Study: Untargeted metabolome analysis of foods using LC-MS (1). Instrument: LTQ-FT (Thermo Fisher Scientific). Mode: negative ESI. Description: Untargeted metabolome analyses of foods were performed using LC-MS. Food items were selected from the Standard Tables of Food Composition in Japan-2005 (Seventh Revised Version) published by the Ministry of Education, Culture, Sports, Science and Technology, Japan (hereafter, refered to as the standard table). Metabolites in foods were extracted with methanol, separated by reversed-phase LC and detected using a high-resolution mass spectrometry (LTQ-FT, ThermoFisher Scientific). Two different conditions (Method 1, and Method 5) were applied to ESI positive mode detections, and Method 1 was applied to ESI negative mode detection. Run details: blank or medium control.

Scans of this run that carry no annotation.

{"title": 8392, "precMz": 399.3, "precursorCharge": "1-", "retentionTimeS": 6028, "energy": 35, "mz": [179.0, 253.3, 257.3, 297.2, 299.0, 311.2, 315.0, 325.4, 327.5, 331.2, 337.3, 341.5, 343.3, 345.4, 353.0, 354.3, 355.3, 361.3, 363.1, 379.6, 381.3, 382.6], "intensity": [10, 9, 11, 12, 7, 9, 12, 60, 24, 8, 17, 15, 80, 28, 37, 8, 29, 18, 16, 8, 100, 13]}

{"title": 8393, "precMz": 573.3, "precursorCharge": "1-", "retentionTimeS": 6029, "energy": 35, "mz": [519.4], "intensity": [100]}

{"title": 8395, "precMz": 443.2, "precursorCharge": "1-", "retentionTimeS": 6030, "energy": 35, "mz": [257.1, 271.1, 285.3, 295.4, 313.2, 335.4, 337.4, 339.2, 352.9, 353.5, 355.3, 381.3, 382.6, 387.4, 388.7, 389.4, 397.9, 399.5, 407.4, 415.2, 424.3, 425.3], "intensity": [5, 5, 5, 5, 5, 17, 28, 8, 12, 41, 9, 6, 8, 100, 20, 9, 8, 16, 35, 5, 12, 59]}

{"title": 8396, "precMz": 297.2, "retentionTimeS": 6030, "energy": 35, "mz": [183.1, 253.3, 279.2], "intensity": [8, 100, 36]}

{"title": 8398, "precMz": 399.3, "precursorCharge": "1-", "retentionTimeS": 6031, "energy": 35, "mz": [167.1, 227.1, 253.3, 297.1, 305.2, 311.3, 313.1, 315.0, 325.4, 327.3, 337.3, 339.1, 341.3, 343.3, 345.3, 347.5, 353.6, 355.2, 357.4, 363.1, 380.8, 381.5], "intensity": [10, 6, 16, 26, 10, 8, 5, 6, 81, 35, 8, 17, 9, 100, 48, 7, 20, 38, 12, 14, 20, 67]}

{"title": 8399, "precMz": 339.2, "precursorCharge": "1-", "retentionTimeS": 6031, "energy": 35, "mz": [183.1, 271.4, 285.2, 295.2, 321.2, 323.3], "intensity": [19, 4, 11, 15, 100, 10]}

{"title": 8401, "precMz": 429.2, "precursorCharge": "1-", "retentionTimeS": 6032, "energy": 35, "mz": [254.8, 263.4, 275.3, 281.1, 321.4, 323.4, 325.3, 339.3, 341.4, 343.5, 355.2, 357.3, 359.4, 371.4, 375.2, 385.2, 411.2, 413.4], "intensity": [4, 18, 4, 8, 6, 5, 8, 89, 100, 7, 8, 26, 5, 5, 9, 12, 50, 7]}

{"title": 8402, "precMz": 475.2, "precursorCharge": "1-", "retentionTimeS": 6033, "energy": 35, "mz": [152.9, 172.8, 201.1, 213.1, 227.1, 241.1, 255.2, 299.4, 401.4, 403.4, 413.2, 415.5, 419.0, 421.1, 424.8, 429.4, 430.5, 431.3, 438.3, 457.1, 458.4, 459.4], "intensity": [19, 6, 8, 7, 11, 6, 7, 9, 20, 46, 18, 8, 11, 20, 6, 11, 23, 42, 10, 100, 15, 10]}

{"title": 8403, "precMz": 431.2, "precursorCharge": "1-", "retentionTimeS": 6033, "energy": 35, "mz": [169.1, 263.5, 281.2, 283.2, 323.4, 325.4, 331.8, 339.3, 340.9, 341.5, 342.5, 343.4, 355.3, 385.1, 387.4, 388.3, 389.3, 393.4, 395.0, 412.6, 413.3, 415.4], "intensity": [7, 24, 10, 7, 9, 12, 9, 100, 13, 70, 7, 13, 7, 14, 32, 6, 9, 10, 17, 18, 48, 14]}

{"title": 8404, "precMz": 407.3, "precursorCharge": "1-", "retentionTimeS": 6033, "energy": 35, "mz": [389.3], "intensity": [100]}

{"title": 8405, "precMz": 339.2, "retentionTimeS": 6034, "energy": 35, "mz": [183.0, 285.1, 295.0, 321.3, 323.2], "intensity": [23, 8, 5, 100, 10]}

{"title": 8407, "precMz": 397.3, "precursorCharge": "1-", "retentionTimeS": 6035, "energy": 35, "mz": [325.3, 335.3, 339.3, 343.4, 351.4, 353.2, 361.0, 377.3, 379.4], "intensity": [46, 12, 11, 100, 19, 21, 7, 5, 26]}

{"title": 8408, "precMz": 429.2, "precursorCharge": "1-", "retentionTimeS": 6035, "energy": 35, "mz": [177.1, 223.2, 263.3, 281.3, 321.4, 325.3, 327.3, 339.4, 341.4, 343.3, 357.3, 359.4, 371.2, 375.4, 381.6, 383.2, 385.1, 393.4, 410.3, 411.3, 413.2, 414.4], "intensity": [4, 7, 9, 8, 16, 10, 6, 72, 100, 12, 24, 6, 6, 4, 6, 13, 10, 9, 6, 47, 8, 5]}

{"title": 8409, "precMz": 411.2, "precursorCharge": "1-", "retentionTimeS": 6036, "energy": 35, "mz": [281.4, 339.4, 343.3, 349.4, 351.5, 353.4, 357.3, 365.3, 367.4, 368.2, 375.4, 390.5, 392.4, 393.4, 395.2], "intensity": [19, 100, 4, 11, 5, 10, 53, 5, 23, 6, 8, 11, 69, 59, 5]}

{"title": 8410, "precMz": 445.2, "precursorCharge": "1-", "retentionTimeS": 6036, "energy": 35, "mz": [237.4, 242.8, 277.3, 337.2, 353.5, 354.3, 355.2, 381.2, 383.5, 385.2, 387.3, 388.4, 389.3, 390.4, 391.4, 401.2, 407.4, 408.6, 409.5, 426.0, 427.3, 430.6], "intensity": [17, 15, 23, 20, 31, 41, 30, 23, 16, 15, 31, 89, 48, 14, 18, 100, 36, 49, 31, 33, 62, 18]}

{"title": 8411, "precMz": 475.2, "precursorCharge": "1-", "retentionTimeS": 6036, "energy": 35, "mz": [151.1, 153.0, 215.2, 327.3, 387.4, 401.3, 402.6, 403.5, 407.5, 415.4, 417.6, 419.4, 421.1, 430.4, 431.3, 437.6, 439.5, 456.6, 457.3, 458.3, 459.4, 460.4], "intensity": [10, 11, 16, 17, 11, 34, 23, 30, 23, 10, 11, 12, 31, 25, 53, 15, 14, 26, 100, 18, 15, 17]}

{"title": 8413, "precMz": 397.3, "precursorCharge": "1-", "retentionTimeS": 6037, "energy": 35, "mz": [250.9, 325.3, 327.4, 335.3, 339.3, 343.3, 351.4, 353.4, 359.1, 369.4, 378.8, 379.5], "intensity": [6, 66, 4, 9, 12, 100, 22, 24, 4, 9, 19, 18]}

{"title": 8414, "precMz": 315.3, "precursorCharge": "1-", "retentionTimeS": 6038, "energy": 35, "mz": [253.3, 297.3], "intensity": [100, 78]}

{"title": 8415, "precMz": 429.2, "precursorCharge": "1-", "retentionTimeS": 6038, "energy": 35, "mz": [160.8, 263.3, 281.4, 321.4, 325.5, 328.7, 339.3, 341.3, 343.2, 355.2, 357.3, 369.6, 383.2, 384.3, 385.4, 387.4, 393.4, 410.5, 411.2, 413.3], "intensity": [6, 13, 5, 4, 13, 6, 83, 100, 11, 15, 14, 8, 7, 4, 8, 5, 7, 4, 38, 5]}

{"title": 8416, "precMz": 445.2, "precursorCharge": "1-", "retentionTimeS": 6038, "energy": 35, "mz": [297.2, 327.4, 335.3, 336.7, 339.3, 353.4, 354.4, 355.3, 381.2, 387.5, 388.5, 389.3, 390.6, 398.5, 400.4, 401.4, 407.4, 408.7, 409.5, 426.5, 427.6, 429.4], "intensity": [23, 21, 42, 49, 43, 87, 68, 58, 62, 56, 100, 69, 39, 25, 49, 63, 74, 54, 26, 52, 54, 22]}

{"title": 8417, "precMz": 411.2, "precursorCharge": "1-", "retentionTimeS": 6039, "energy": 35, "mz": [281.3, 339.4, 353.5, 357.3, 365.1, 367.3, 375.1, 390.4, 391.4, 392.4, 393.3, 395.2], "intensity": [14, 100, 7, 49, 8, 19, 14, 12, 5, 50, 43, 8]}

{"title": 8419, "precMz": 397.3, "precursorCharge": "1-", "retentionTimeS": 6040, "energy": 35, "mz": [325.4, 329.2, 335.2, 339.3, 343.3, 351.3, 353.4, 379.2], "intensity": [40, 4, 8, 6, 100, 13, 4, 28]}

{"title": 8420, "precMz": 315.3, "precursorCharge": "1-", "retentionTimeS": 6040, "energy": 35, "mz": [253.3, 297.3], "intensity": [100, 76]}

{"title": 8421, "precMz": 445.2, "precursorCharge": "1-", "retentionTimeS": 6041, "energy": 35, "mz": [255.2, 277.2, 337.3, 339.3, 353.3, 354.3, 355.4, 357.4, 373.4, 381.0, 385.5, 387.3, 388.5, 389.4, 390.6, 401.2, 407.5, 408.4, 409.3, 426.2, 427.2, 428.8], "intensity": [19, 18, 53, 23, 83, 55, 54, 16, 29, 50, 37, 24, 100, 54, 40, 33, 38, 21, 51, 50, 82, 15]}

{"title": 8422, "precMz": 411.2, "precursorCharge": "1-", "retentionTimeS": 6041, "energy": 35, "mz": [167.3, 281.3, 339.3, 349.5, 357.3, 367.2, 391.9, 392.5, 393.5, 395.2], "intensity": [4, 15, 100, 10, 40, 28, 11, 71, 33, 10]}

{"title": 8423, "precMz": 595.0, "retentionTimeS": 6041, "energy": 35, "mz": [531.2], "intensity": [100]}

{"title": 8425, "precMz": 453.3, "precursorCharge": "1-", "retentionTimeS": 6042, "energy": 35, "mz": [407.4, 435.1], "intensity": [100, 5]}

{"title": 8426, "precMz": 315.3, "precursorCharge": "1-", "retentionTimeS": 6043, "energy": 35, "mz": [253.3, 297.4], "intensity": [100, 85]}

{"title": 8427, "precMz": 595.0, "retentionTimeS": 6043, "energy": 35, "mz": [531.0], "intensity": [100]}

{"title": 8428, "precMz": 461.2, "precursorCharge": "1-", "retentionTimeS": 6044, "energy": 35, "mz": [204.9, 222.8, 293.3, 313.4, 320.0, 335.3, 337.1, 339.3, 389.4, 398.6, 399.4, 415.2, 416.4, 417.5, 423.3, 425.3, 442.2, 443.3, 444.5, 445.5, 446.5, 457.5], "intensity": [7, 9, 8, 14, 6, 6, 8, 7, 16, 17, 16, 15, 16, 14, 10, 13, 6, 100, 31, 27, 8, 6]}
